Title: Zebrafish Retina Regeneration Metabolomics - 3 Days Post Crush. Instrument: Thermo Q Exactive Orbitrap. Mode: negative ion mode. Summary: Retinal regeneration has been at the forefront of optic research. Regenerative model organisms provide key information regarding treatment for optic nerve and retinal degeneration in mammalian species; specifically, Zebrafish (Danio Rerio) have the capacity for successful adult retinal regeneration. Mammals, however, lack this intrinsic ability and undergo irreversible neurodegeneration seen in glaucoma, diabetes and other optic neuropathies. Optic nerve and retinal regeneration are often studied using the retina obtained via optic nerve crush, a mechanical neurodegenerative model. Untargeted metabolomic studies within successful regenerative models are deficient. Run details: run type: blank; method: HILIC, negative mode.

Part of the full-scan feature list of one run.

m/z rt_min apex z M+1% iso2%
220.147 12.19 3.9e4 - - -
247.171 12.19 3.7e4 - - -
143.034 12.21 6.5e4 - - -
94.004 12.21 5.0e4 - - -
351.135 12.21 2.9e4 - - -
317.780 12.22 4.3e4 - - -
226.109 12.22 3.1e4 - - -
136.016 12.24 5.4e4 - - -
108.019 12.24 4.3e4 - - -
203.032 12.26 3.4e4 - - -
126.952 12.28 4.1e4 - - -
207.946 12.28 4.1e4 - - -
187.134 12.28 4.0e4 - - -
328.169 12.28 3.7e4 - - -
496.974 12.29 5.7e4 - - -
323.814 12.29 4.4e4 - - -
314.806 12.29 3.7e4 - - -
161.893 12.29 3.0e4 - - -
172.025 12.31 9.7e4 - - -
147.029 12.31 6.3e4 - - -
180.956 12.31 4.8e4 - - -
172.105 12.31 4.4e4 - - -
110.024 12.31 3.6e4 - - -
177.040 12.31 3.1e4 - - -
530.467 12.33 5.1e4 - - -
411.113 12.35 3.1e4 - - -
117.932 12.36 1.1e5 - - -
218.858 12.36 3.9e4 - - -
149.060 12.40 3.8e4 - - -
264.161 12.42 4.6e4 - - -
122.024 12.42 3.8e4 - - -
147.029 12.43 6.5e4 - - -
339.762 12.43 4.4e4 - - -
90.027 12.43 4.2e4 - - -
105.045 12.43 4.1e4 - - -
207.114 12.43 3.9e4 - - -
399.890 12.43 3.7e4 - - -
205.160 12.43 3.5e4 - - -
389.165 12.43 3.2e4 - - -
121.040 12.45 7.2e4 - - -
